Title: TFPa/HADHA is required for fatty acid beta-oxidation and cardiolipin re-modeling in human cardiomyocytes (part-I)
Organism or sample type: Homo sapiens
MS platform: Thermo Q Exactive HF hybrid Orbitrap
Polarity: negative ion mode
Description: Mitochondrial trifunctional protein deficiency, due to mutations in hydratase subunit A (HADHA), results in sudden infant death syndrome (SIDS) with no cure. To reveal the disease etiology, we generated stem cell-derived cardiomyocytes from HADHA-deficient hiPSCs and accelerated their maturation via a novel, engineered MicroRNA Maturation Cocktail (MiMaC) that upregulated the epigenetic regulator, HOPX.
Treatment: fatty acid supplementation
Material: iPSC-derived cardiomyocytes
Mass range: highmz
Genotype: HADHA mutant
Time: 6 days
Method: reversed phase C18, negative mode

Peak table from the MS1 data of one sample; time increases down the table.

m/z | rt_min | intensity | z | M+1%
1485.099 | 12.31 | 1.7e4 | - | -
1227.240 | 12.31 | 1.6e4 | - | -
1426.035 | 12.31 | 1.5e4 | - | -
1240.244 | 12.32 | 2.2e4 | 1 | 92
1505.155 | 12.32 | 2.2e4 | - | -
1338.053 | 12.32 | 2.0e4 | 1 | 129
1616.760 | 12.32 | 2.0e4 | - | -
1666.392 | 12.33 | 8.2e4 | - | -
1656.800 | 12.33 | 2.6e4 | 1 | 116
1546.198 | 12.33 | 2.3e4 | 1 | 104
1284.281 | 12.33 | 2.2e4 | 1 | 89
1353.129 | 12.33 | 2.1e4 | - | -
1320.390 | 12.33 | 2.1e4 | 1 | 105
1379.435 | 12.33 | 2.0e4 | - | -
1489.205 | 12.33 | 2.0e4 | - | -
1312.312 | 12.33 | 1.9e4 | 1 | 86
1272.273 | 12.33 | 1.8e4 | - | -
1327.329 | 12.33 | 1.8e4 | - | -
1257.251 | 12.33 | 1.8e4 | 1 | 103
1436.485 | 12.33 | 1.7e4 | 1 | 78
1207.942 | 12.33 | 1.7e4 | - | -
1406.460 | 12.33 | 1.5e4 | 1 | 91
1400.129 | 12.33 | 9.0e4 | - | -
1229.980 | 12.33 | 8.5e4 | 1 | 105
1402.133 | 12.33 | 7.9e4 | - | -
1399.169 | 12.33 | 5.9e4 | - | -
1626.346 | 12.33 | 5.8e4 | - | -
1642.785 | 12.33 | 5.8e4 | 1 | 124
1628.768 | 12.33 | 5.2e4 | 1 | 126
1266.342 | 12.33 | 4.3e4 | 1 | 69
1280.360 | 12.33 | 4.2e4 | 1 | 84
1306.372 | 12.33 | 4.1e4 | 1 | 88
1672.824 | 12.33 | 3.9e4 | - | -
1686.411 | 12.33 | 3.8e4 | - | -
1323.412 | 12.33 | 3.3e4 | 1 | 50
1546.246 | 12.33 | 3.3e4 | - | -
1614.273 | 12.33 | 3.3e4 | - | -
1357.123 | 12.33 | 3.2e4 | - | -
1318.082 | 12.33 | 3.0e4 | - | -
1670.394 | 12.33 | 2.9e4 | - | -
1294.377 | 12.33 | 2.9e4 | 1 | 83
1570.316 | 12.33 | 2.8e4 | - | -
1643.359 | 12.33 | 2.7e4 | 1 | 85
1481.150 | 12.33 | 2.6e4 | - | -
1848.556 | 12.33 | 2.5e4 | 1 | 151
1745.374 | 12.33 | 2.4e4 | - | -
1209.264 | 12.33 | 2.4e4 | - | -
1299.301 | 12.33 | 2.2e4 | - | -
1418.148 | 12.33 | 2.2e4 | - | -
1727.355 | 12.33 | 2.1e4 | 1 | 88
1866.569 | 12.33 | 2.0e4 | - | -
1423.052 | 12.33 | 1.9e4 | 1 | 98
1422.474 | 12.33 | 1.8e4 | 1 | 108
1573.323 | 12.33 | 1.8e4 | - | -
1456.464 | 12.33 | 1.7e4 | - | -
1420.479 | 12.33 | 1.7e4 | - | -
1254.263 | 12.33 | 1.7e4 | 1 | 108
1400.410 | 12.33 | 1.6e4 | 1 | 78
1869.568 | 12.33 | 1.6e4 | 1 | 61
1595.265 | 12.33 | 1.6e4 | - | -
1966.144 | 12.33 | 1.6e4 | - | -
1268.277 | 12.33 | 1.5e4 | 1 | 95
1348.421 | 12.34 | 3.2e4 | - | -
1250.308 | 12.34 | 2.0e4 | - | -
1335.407 | 12.34 | 1.6e4 | - | -
1349.423 | 12.35 | 4.0e4 | 1 | 87
1322.406 | 12.35 | 4.0e4 | - | -
1251.309 | 12.35 | 2.7e4 | - | -
1336.421 | 12.35 | 2.4e4 | - | -
1544.195 | 12.35 | 2.1e4 | - | -
1421.484 | 12.35 | 2.0e4 | - | -
1212.264 | 12.35 | 1.9e4 | - | -
1283.298 | 12.35 | 1.8e4 | - | -
1462.525 | 12.35 | 1.7e4 | - | -
1435.500 | 12.35 | 1.5e4 | - | -
1562.400 | 12.35 | 2.9e4 | 1 | 116
1576.417 | 12.35 | 5.8e4 | 1 | 131
1214.235 | 12.36 | 2.8e4 | - | -
1326.327 | 12.36 | 2.0e4 | - | -
1464.519 | 12.36 | 1.6e4 | - | -
1228.251 | 12.37 | 5.7e4 | 1 | 94
1226.284 | 12.37 | 1.6e4 | - | -
1366.453 | 12.37 | 1.5e4 | - | -
1215.238 | 12.38 | 3.2e4 | - | -
1572.320 | 12.38 | 2.8e4 | - | -
1548.227 | 12.38 | 2.2e4 | - | -
1506.179 | 12.38 | 1.9e4 | - | -
1201.222 | 12.38 | 1.9e4 | - | -
1341.347 | 12.38 | 1.8e4 | - | -
1616.290 | 12.38 | 1.7e4 | - | -
1470.494 | 12.38 | 1.6e4 | - | -
1362.439 | 12.38 | 1.6e4 | 1 | 107
1242.267 | 12.38 | 5.9e4 | - | -
1684.831 | 12.38 | 5.6e4 | - | -
1613.273 | 12.38 | 3.9e4 | - | -
1220.224 | 12.38 | 3.8e4 | - | -
1364.453 | 12.38 | 3.8e4 | - | -
1390.468 | 12.38 | 3.3e4 | 1 | 89
1504.214 | 12.38 | 2.8e4 | - | -
1328.334 | 12.38 | 2.1e4 | - | -
1645.486 | 12.38 | 2.0e4 | 1 | 60
1296.307 | 12.38 | 1.9e4 | 1 | 90
1240.304 | 12.38 | 1.8e4 | - | -
1311.330 | 12.38 | 1.8e4 | - | -
1463.527 | 12.38 | 1.7e4 | - | -
1208.211 | 12.38 | 1.6e4 | - | -
1227.284 | 12.38 | 1.6e4 | - | -
1723.381 | 12.38 | 1.5e4 | - | -
1816.416 | 12.38 | 1.5e4 | - | -
1369.378 | 12.39 | 2.0e4 | - | -
1342.354 | 12.39 | 2.0e4 | 1 | 89
1270.297 | 12.40 | 6.4e4 | 1 | 94
1685.834 | 12.40 | 6.1e4 | 1 | 67
1375.146 | 12.40 | 5.8e4 | - | -
1243.268 | 12.40 | 5.7e4 | - | -
1669.395 | 12.40 | 5.6e4 | - | -
1624.343 | 12.40 | 5.2e4 | 1 | 136
1670.816 | 12.40 | 5.0e4 | 1 | 116
1284.313 | 12.40 | 4.9e4 | - | -
1446.183 | 12.40 | 4.8e4 | - | -
1398.167 | 12.40 | 4.6e4 | - | -
1256.282 | 12.40 | 4.4e4 | 1 | 102
1435.137 | 12.40 | 4.4e4 | - | -
1712.863 | 12.40 | 4.0e4 | 1 | 131
1230.257 | 12.40 | 3.9e4 | - | -
1206.209 | 12.40 | 3.9e4 | 1 | 81
1202.228 | 12.40 | 3.8e4 | - | -
1392.483 | 12.40 | 3.5e4 | 1 | 76
1503.213 | 12.40 | 3.4e4 | - | -
1248.255 | 12.40 | 3.4e4 | - | -
1684.409 | 12.40 | 3.4e4 | 1 | 127
1571.318 | 12.40 | 3.4e4 | - | -
1365.458 | 12.40 | 3.4e4 | - | -
1406.501 | 12.40 | 3.4e4 | 1 | 78
1627.348 | 12.40 | 3.3e4 | - | -
1850.560 | 12.40 | 3.3e4 | 1 | 66
1702.336 | 12.40 | 3.3e4 | 1 | 82
1589.283 | 12.40 | 3.1e4 | 1 | 72
1867.571 | 12.40 | 3.1e4 | 1 | 93
1221.228 | 12.40 | 3.0e4 | - | -
1351.443 | 12.40 | 2.6e4 | - | -
1547.235 | 12.40 | 2.4e4 | 1 | 83
1204.233 | 12.40 | 2.4e4 | 1 | 55
1720.360 | 12.40 | 2.3e4 | - | -
1531.232 | 12.40 | 2.3e4 | - | -
1615.277 | 12.40 | 2.2e4 | - | -
1292.356 | 12.40 | 2.2e4 | 1 | 104
1378.466 | 12.40 | 2.2e4 | 1 | 121
1722.378 | 12.40 | 2.1e4 | - | -
1698.847 | 12.40 | 2.1e4 | 1 | 144
1234.240 | 12.40 | 2.1e4 | 1 | 86
1268.329 | 12.40 | 2.0e4 | - | -
1260.270 | 12.40 | 2.0e4 | - | -
1337.426 | 12.40 | 2.0e4 | - | -
1437.122 | 12.40 | 2.0e4 | - | -
1355.364 | 12.40 | 2.0e4 | 1 | 106
1310.321 | 12.40 | 1.8e4 | - | -
1247.269 | 12.40 | 1.8e4 | - | -
1411.424 | 12.40 | 1.8e4 | - | -
1219.242 | 12.40 | 1.8e4 | - | -
1421.519 | 12.40 | 1.7e4 | - | -
1232.260 | 12.40 | 1.7e4 | - | -
1673.829 | 12.40 | 1.7e4 | - | -
1536.295 | 12.40 | 1.7e4 | - | -
1744.371 | 12.40 | 1.7e4 | - | -
1353.376 | 12.40 | 1.7e4 | - | -
1396.412 | 12.40 | 1.6e4 | 1 | 96
1241.298 | 12.40 | 1.6e4 | - | -
1502.139 | 12.40 | 1.5e4 | - | -
1471.495 | 12.40 | 1.5e4 | - | -
1504.570 | 12.40 | 1.5e4 | 1 | 105
1548.614 | 12.40 | 1.5e4 | 1 | 100
1432.516 | 12.40 | 2.8e4 | 1 | 109
1254.311 | 12.40 | 2.7e4 | 1 | 82
1324.338 | 12.40 | 2.5e4 | 1 | 79
1352.124 | 12.40 | 2.2e4 | - | -
1424.441 | 12.40 | 1.8e4 | - | -
1835.448 | 12.40 | 1.6e4 | 1 | 71
1747.378 | 12.40 | 1.6e4 | - | -
1404.487 | 12.40 | 1.6e4 | 1 | 113
1216.244 | 12.40 | 4.9e4 | - | -
1249.258 | 12.40 | 3.5e4 | - | -
1203.233 | 12.40 | 2.8e4 | - | -
1269.325 | 12.40 | 1.7e4 | - | -
1231.262 | 12.43 | 2.2e4 | - | -
1366.381 | 12.43 | 1.5e4 | - | -
1217.249 | 12.43 | 3.3e4 | 1 | 81
1262.271 | 12.43 | 2.9e4 | 1 | 89
1420.513 | 12.43 | 2.0e4 | - | -
1282.346 | 12.43 | 2.0e4 | 1 | 56
1505.197 | 12.43 | 2.0e4 | 1 | 79
1334.403 | 12.43 | 1.9e4 | - | -
1758.447 | 12.43 | 1.6e4 | - | -
1547.622 | 12.43 | 1.5e4 | - | -
1312.344 | 12.43 | 6.8e4 | 1 | 92
1448.547 | 12.43 | 2.5e4 | - | -
1296.356 | 12.43 | 2.4e4 | 1 | 99
1274.288 | 12.43 | 1.5e4 | - | -
1285.315 | 12.43 | 5.2e4 | - | -
1244.273 | 12.43 | 5.1e4 | - | -
